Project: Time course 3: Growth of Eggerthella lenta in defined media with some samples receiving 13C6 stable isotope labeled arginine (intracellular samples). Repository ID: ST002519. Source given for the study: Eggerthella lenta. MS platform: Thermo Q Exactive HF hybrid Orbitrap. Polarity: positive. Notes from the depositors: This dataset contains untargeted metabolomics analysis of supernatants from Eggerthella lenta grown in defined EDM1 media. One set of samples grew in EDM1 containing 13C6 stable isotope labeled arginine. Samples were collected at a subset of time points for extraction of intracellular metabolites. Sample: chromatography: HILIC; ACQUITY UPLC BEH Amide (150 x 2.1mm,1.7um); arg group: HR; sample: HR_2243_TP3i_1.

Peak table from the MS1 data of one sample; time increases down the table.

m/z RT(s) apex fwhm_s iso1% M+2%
140.9668 83 1.2e5 3 - -
111.9846 83 1.0e5 9 - -
107.0731 83 7.4e4 5 - -
232.0276 83 6.7e4 3 - -
213.9752 83 6.2e4 5 - -
356.0442 83 6.2e4 14 - -
464.7230 83 1.1e5 10 - -
182.9759 84 3.3e5 12 - -
341.9243 84 1.9e5 48 - -
260.1512 84 8.3e4 14 - -
174.1492 84 7.0e4 5 - -
220.1329 84 6.0e4 8 - -
214.1155 84 1.6e5 7 - -
99.9693 84 1.1e5 8 - -
357.8238 84 8.3e4 12 - -
194.1735 84 6.9e4 29 - -
177.9992 84 6.3e4 12 - -
90.5071 84 4.9e4 7 - -
196.1592 85 2.2e5 65 - -
141.9702 85 8.6e4 3 - -
174.0549 85 6.4e4 5 - -
390.7977 85 5.8e4 11 - -
138.9923 85 5.7e4 6 - -
215.0349 85 5.2e4 4 - -
165.1389 85 5.1e4 3 - -
197.1687 85 4.2e4 4 - -
198.1769 85 2.6e5 7 - -
209.1382 85 2.5e5 8 - -
138.0916 85 2.5e5 12 - -
195.9937 85 1.4e5 44 - -
228.1602 85 1.1e5 2 - -
170.1541 85 8.7e4 2 - -
140.9667 85 8.5e4 10 - -
141.9995 85 7.6e4 30 - -
99.9481 85 6.6e4 28 - -
117.1023 85 6.3e4 6 - -
210.1487 85 6.3e4 5 - -
536.7283 85 5.7e4 8 - -
122.9641 85 5.1e4 10 - -
325.2489 86 2.6e5 3 - -
284.0584 86 1.8e5 2 - -
182.1539 86 6.1e4 3 - -
394.3526 86 5.6e4 7 - -
184.9895 87 1.4e5 5 - -
453.3692 87 1.1e5 2 - -
199.1443 87 8.9e4 11 - -
130.0501 87 5.9e4 10 - -
214.1122 87 2.7e5 9 - -
127.0980 87 1.3e5 53 - -
141.9908 87 1.1e5 9 - -
166.1090 87 8.8e4 7 - -
165.1124 87 8.6e4 5 - -
116.0819 87 6.3e4 5 - -
177.9801 87 5.6e4 18 - -
60.0446 88 5.1e5 41 - -
160.1334 88 2.1e5 8 - -
196.1799 88 2.0e5 24 - -
214.1157 88 1.6e5 13 - -
163.9651 88 1.2e5 37 - -
182.9979 88 1.1e5 34 - -
197.1670 88 9.6e4 16 - -
75.0936 88 5.7e4 41 - -
182.0221 88 5.1e4 6 - -
404.8159 88 4.7e4 3 - -
144.9626 88 8.4e4 31 - -
314.0145 88 6.2e4 25 - -
142.4354 88 4.6e4 3 - -
184.1336 89 2.9e5 3 - -
202.1435 89 1.6e5 3 - -
290.8877 89 4.9e4 8 - -
99.0554 89 4.8e4 4 - -
201.1594 89 4.6e4 4 - -
161.9735 89 4.3e4 4 - -
183.9849 90 2.0e5 13 - -
98.0602 90 7.5e4 33 - -
217.0976 90 6.0e4 3 - -
80.0496 90 5.9e4 6 - -
298.8930 90 5.6e4 4 - -
214.2105 90 5.1e4 5 - -
213.9755 90 4.6e4 9 - -
214.0638 91 1.8e5 13 - -
141.9696 91 1.0e5 15 - -
196.1545 91 9.0e4 8 - -
309.8954 91 8.5e4 8 - -
70.9419 91 8.0e4 17 - -
183.0009 91 7.4e4 15 - -
97.0762 91 7.3e4 11 - -
277.8604 91 6.9e4 59 - -
90.0736 91 6.2e4 3 - -
200.0741 91 6.1e4 6 - -
337.1214 91 4.9e4 3 - -
182.9426 91 4.6e4 6 - -
651.6803 91 4.3e4 8 - -
172.0972 91 4.3e4 7 - -
198.1769 92 2.8e5 6 - -
130.0977 92 2.1e5 40 - -
115.9643 92 1.7e5 44 - -
97.0397 92 1.7e5 7 - -
224.9884 92 1.5e5 14 - -
117.0740 92 8.0e4 9 - -
209.9459 92 6.8e4 40 - -
206.0668 92 6.7e4 22 - -
214.2051 92 6.2e4 17 - -
165.1389 92 5.8e4 8 - -
181.0150 92 4.4e4 8 - -
174.1852 92 4.4e4 6 - -
184.1813 92 4.1e4 4 - -
108.5177 92 9.7e4 18 - -
196.1616 93 2.0e5 7 - -
214.9773 93 7.4e4 7 - -
180.1381 93 4.9e4 3 - -
258.1704 93 4.7e4 3 - -
128.9631 93 4.4e4 6 - -
214.1453 93 3.2e5 9 - -
99.0138 93 1.3e5 16 - -
215.1052 93 1.2e5 5 - -
270.0422 93 7.6e4 2 - -
214.0667 94 2.1e5 19 - -
119.9753 94 4.8e4 3 - -
78.0423 95 6.2e4 34 - -
127.1231 95 5.6e4 6 - -
410.8034 95 4.6e4 7 - -
146.0964 95 4.3e4 7 - -
119.0717 95 4.7e4 7 - -
214.0539 96 9.2e4 4 - -
131.1626 96 5.5e4 26 - -
233.1863 96 5.6e5 3 - -
214.0305 96 3.0e5 13 - -
326.3785 96 1.5e5 3 - -
144.9757 96 1.5e5 13 - -
76.0394 96 7.5e4 19 - -
302.2693 97 5.0e5 19 19 -
283.0744 97 3.5e5 3 - -
136.1123 97 2.8e5 4 - -
152.1072 97 2.4e5 3 - -
214.0568 97 1.5e5 7 - -
200.9724 97 1.5e5 53 - -
153.0912 97 1.5e5 4 - -
107.0856 97 1.5e5 4 - -
135.0806 97 1.4e5 4 - -
125.0963 97 1.1e5 3 - -
158.0966 97 8.8e4 41 - -
387.9783 97 8.6e4 3 - -
178.1594 97 7.9e4 28 - -
228.2324 97 6.9e4 6 - -
159.0267 97 6.4e4 36 - -
221.9937 97 6.0e4 20 - -
123.0806 97 5.8e4 7 - -
214.1232 97 1.2e5 12 - -
198.1959 97 7.7e4 5 - -
73.0843 97 7.0e4 29 - -
81.0171 97 6.1e4 3 - -
174.1129 97 4.3e4 9 - -
153.1388 97 4.2e4 5 - -
272.2950 98 2.8e5 26 21 -
182.9763 98 2.7e5 25 - -
330.2466 98 1.5e5 6 - -
304.8919 98 1.1e5 21 - -
388.3422 98 1.0e5 3 - -
331.9168 98 8.1e4 36 - -
313.1439 98 7.4e4 25 - -
143.0898 98 7.2e4 34 - -
260.1512 98 6.9e4 16 - -
109.0225 98 6.6e4 9 - -
94.0653 98 6.3e4 14 - -
137.9986 98 5.2e4 3 - -
240.1811 98 3.0e5 5 - -
89.0710 98 1.7e5 4 - -
154.9671 98 1.4e5 19 - -
140.9668 98 8.4e4 9 - -
214.0490 98 7.7e4 14 - -
460.2699 98 6.6e4 3 - -
145.1053 98 6.3e4 7 - -
390.7979 98 4.9e4 9 - -
505.7498 98 4.8e4 13 - -
100.0394 98 4.5e4 7 - -
536.7279 98 4.3e4 10 - -
100.9321 99 4.1e5 37 - -
143.0817 99 1.6e5 6 - -
215.1051 99 1.1e5 4 - -
152.0708 99 1.0e5 8 - -
360.3628 99 8.4e4 2 - -
91.0544 99 7.0e4 16 - -
183.0035 99 4.5e4 6 - -
270.3159 99 6.4e5 3 20 -
212.1494 99 4.6e5 7 - -
89.0598 99 2.4e5 7 - -
196.1803 99 2.2e5 15 - -
133.0861 99 1.6e5 5 - -
214.0603 99 1.4e5 24 - -
110.0602 99 1.2e5 10 - -
99.9693 99 9.1e4 8 - -
177.1123 99 6.3e4 5 - -
105.0700 99 6.1e4 43 - -
218.1538 99 5.7e4 13 - -
145.0974 99 5.4e4 4 - -
196.1556 100 2.3e5 8 - -
226.0124 100 1.6e5 27 - -
183.9849 100 1.2e5 3 - -
284.2071 100 7.0e4 8 - -
